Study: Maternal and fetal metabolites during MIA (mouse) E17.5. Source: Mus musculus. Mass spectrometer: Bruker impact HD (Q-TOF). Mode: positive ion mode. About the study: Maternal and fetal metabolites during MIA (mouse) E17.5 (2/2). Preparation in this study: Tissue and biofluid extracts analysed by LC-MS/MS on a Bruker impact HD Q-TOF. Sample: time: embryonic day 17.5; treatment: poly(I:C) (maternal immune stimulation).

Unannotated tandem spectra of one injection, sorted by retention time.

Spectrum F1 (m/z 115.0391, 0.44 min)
x = { 87.0418, 115.0386 };
h = { 123, 999 };

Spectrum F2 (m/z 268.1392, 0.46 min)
x = { 110.0717, 132.1051, 137.0462, 138.0719, 148.0387, 156.0786, 165.0544, 205.1130, 223.1539, 237.0113 };
h = { 213, 130, 999, 109, 77, 80, 178, 77, 154, 90 };

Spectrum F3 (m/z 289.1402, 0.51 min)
x = { 157.0651, 157.1383, 158.0858, 163.0885, 173.1265, 189.0660, 199.1046, 236.0966, 273.0869, 289.1400 };
h = { 163, 163, 158, 158, 339, 244, 154, 176, 167, 999 };

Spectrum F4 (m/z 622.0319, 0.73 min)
x = { 248.9769, 276.1400, 302.1385, 455.9849, 474.1706, 475.9900, 540.0105, 558.0150, 570.1407, 622.0240 };
h = { 57, 54, 80, 92, 71, 69, 57, 75, 49, 999 };

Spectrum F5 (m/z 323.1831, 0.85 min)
x = { 127.0865, 150.0551, 153.0905, 217.1421, 219.0749, 238.1565, 264.0951, 264.1348, 268.0898, 323.1848 };
h = { 838, 314, 152, 157, 381, 327, 152, 788, 166, 999 };

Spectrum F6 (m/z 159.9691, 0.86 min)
x = { 84.0831, 86.0348, 97.9703, 113.9609, 131.9775, 138.0346, 141.9588, 141.9752, 144.0031, 159.9683 };
h = { 201, 176, 184, 326, 150, 121, 192, 109, 130, 999 };

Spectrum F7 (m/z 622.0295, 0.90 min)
x = { 242.1030, 245.9406, 269.0713, 344.9557, 349.9697, 369.7113, 475.9984, 540.0065, 584.1473, 622.0302 };
h = { 59, 68, 50, 60, 74, 56, 74, 59, 56, 999 };

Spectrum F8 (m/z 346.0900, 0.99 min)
x = { 81.0341, 119.0380, 129.1070, 136.0625, 220.0855, 229.1186, 230.1090, 300.1469, 338.7993, 346.0933 };
h = { 195, 60, 68, 999, 68, 44, 44, 56, 56, 205 };

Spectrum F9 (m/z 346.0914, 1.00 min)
x = { 81.0360, 129.1060, 136.0616, 189.1198, 190.1296, 201.1212, 228.0781, 272.1708, 276.9447, 346.0906 };
h = { 115, 59, 999, 54, 58, 131, 75, 49, 47, 155 };

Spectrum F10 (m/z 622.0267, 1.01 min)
x = { 186.0636, 252.9278, 274.9351, 287.9462, 335.0308, 415.9626, 455.9851, 477.9909, 540.0115, 622.0297 };
h = { 45, 55, 58, 68, 44, 46, 50, 50, 160, 999 };

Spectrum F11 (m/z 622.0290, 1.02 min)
x = { 207.9773, 244.9337, 245.9356, 290.9325, 351.9608, 371.9742, 393.9709, 455.9881, 540.0054, 622.0266 };
h = { 46, 52, 98, 56, 63, 48, 53, 48, 149, 999 };

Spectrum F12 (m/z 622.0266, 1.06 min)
x = { 233.0103, 243.9411, 248.9123, 287.9515, 309.9553, 382.1166, 413.9812, 452.1082, 455.0796, 622.0316 };
h = { 61, 106, 55, 74, 95, 56, 86, 56, 65, 999 };

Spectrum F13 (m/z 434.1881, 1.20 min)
x = { 152.9854, 173.0992, 203.1441, 227.9625, 229.8414, 285.9694, 322.0119, 347.1613, 416.2044, 434.1850 };
h = { 95, 73, 84, 82, 106, 73, 76, 76, 98, 999 };

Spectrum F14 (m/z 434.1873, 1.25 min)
x = { 153.1092, 169.0957, 184.0493, 201.0722, 203.0869, 219.1344, 291.1815, 297.1269, 300.1538, 434.1892 };
h = { 60, 250, 63, 92, 70, 85, 69, 70, 76, 999 };

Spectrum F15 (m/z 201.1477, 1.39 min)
x = { 86.0968, 87.0998, 156.1131, 158.0929, 175.1178, 199.1813, 201.1477 };
h = { 999, 46, 56, 41, 299, 48, 681 };

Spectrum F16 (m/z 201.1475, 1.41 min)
x = { 86.0969, 87.0998, 158.0928, 175.1178, 176.1212, 199.1814, 201.1482 };
h = { 999, 42, 61, 358, 64, 40, 542 };

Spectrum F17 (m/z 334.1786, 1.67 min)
x = { 86.0973, 104.0522, 120.0788, 136.0753, 172.1159, 203.1385, 217.1378, 234.1248, 245.1332, 334.1797 };
h = { 442, 371, 298, 373, 499, 459, 999, 676, 592, 798 };

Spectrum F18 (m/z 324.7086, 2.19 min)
x = { 86.0980, 120.0820, 130.0869, 147.1149, 157.1397, 199.1805, 201.1194, 204.1326, 227.1754, 300.1479 };
h = { 999, 565, 615, 461, 280, 949, 375, 448, 443, 344 };

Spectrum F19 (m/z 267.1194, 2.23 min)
x = { 91.0551, 110.0643, 120.0801, 121.0678, 136.0747, 146.0576, 167.1220, 220.1384, 244.1309, 267.1208 };
h = { 143, 166, 197, 242, 197, 152, 139, 197, 148, 999 };

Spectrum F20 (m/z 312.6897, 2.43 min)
x = { 86.0963, 110.0742, 120.0825, 132.1019, 221.1022, 233.1472, 249.0960, 267.1108, 311.1333, 312.6866 };
h = { 999, 155, 270, 567, 471, 197, 347, 992, 194, 141 };

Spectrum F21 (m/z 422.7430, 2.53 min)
x = { 86.0974, 120.0798, 129.1024, 147.1132, 156.0997, 201.1249, 229.1214, 421.1929, 421.2347, 422.7415 };
h = { 395, 198, 178, 437, 180, 999, 307, 222, 167, 448 };

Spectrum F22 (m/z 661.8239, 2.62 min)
x = { 136.0761, 159.0948, 169.0620, 186.0871, 193.0979, 315.1282, 456.1876, 658.3777, 659.3604, 661.8254 };
h = { 69, 108, 81, 132, 79, 183, 82, 65, 75, 999 };

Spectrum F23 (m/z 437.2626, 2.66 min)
x = { 86.0974, 120.0805, 129.0999, 159.0910, 166.0865, 228.1344, 229.1546, 419.2316, 435.2082, 437.2635 };
h = { 721, 325, 247, 208, 183, 186, 228, 239, 352, 999 };

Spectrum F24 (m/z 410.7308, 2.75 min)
x = { 86.0973, 129.1035, 130.0659, 147.1118, 215.1392, 229.1199, 234.1199, 393.7033, 408.2566, 409.2184 };
h = { 999, 622, 942, 408, 622, 610, 490, 754, 453, 961 };

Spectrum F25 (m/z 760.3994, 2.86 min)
x = { 86.0979, 120.0816, 159.0924, 171.1122, 400.2173, 757.4197, 757.4485, 758.3386, 758.8872, 760.3999 };
h = { 356, 258, 311, 311, 306, 382, 370, 251, 342, 999 };

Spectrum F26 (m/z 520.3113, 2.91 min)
x = { 86.0974, 120.0795, 143.1178, 171.1135, 199.1075, 270.1749, 386.1868, 518.2285, 518.2741, 520.3083 };
h = { 820, 537, 516, 262, 286, 468, 721, 999, 385, 507 };

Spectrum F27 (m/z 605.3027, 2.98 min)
x = { 86.0972, 120.0810, 171.0757, 235.1225, 247.1104, 253.1275, 378.2075, 603.3115, 603.3500, 605.3003 };
h = { 570, 313, 284, 287, 239, 337, 254, 260, 254, 999 };

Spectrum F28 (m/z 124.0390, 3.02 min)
x = { 80.0505, 113.9361, 124.0413 };
h = { 80, 63, 999 };

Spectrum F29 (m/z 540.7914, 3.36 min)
x = { 86.0980, 116.0689, 120.0806, 136.0753, 201.1222, 229.1176, 269.1622, 279.1705, 538.3054, 540.7861 };
h = { 333, 196, 390, 268, 763, 266, 246, 216, 221, 999 };

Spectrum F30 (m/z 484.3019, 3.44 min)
x = { 86.0975, 121.0797, 156.0743, 159.0906, 185.1684, 188.0696, 229.1539, 233.0979, 482.2798, 484.3040 };
h = { 168, 61, 104, 67, 85, 62, 71, 63, 109, 999 };
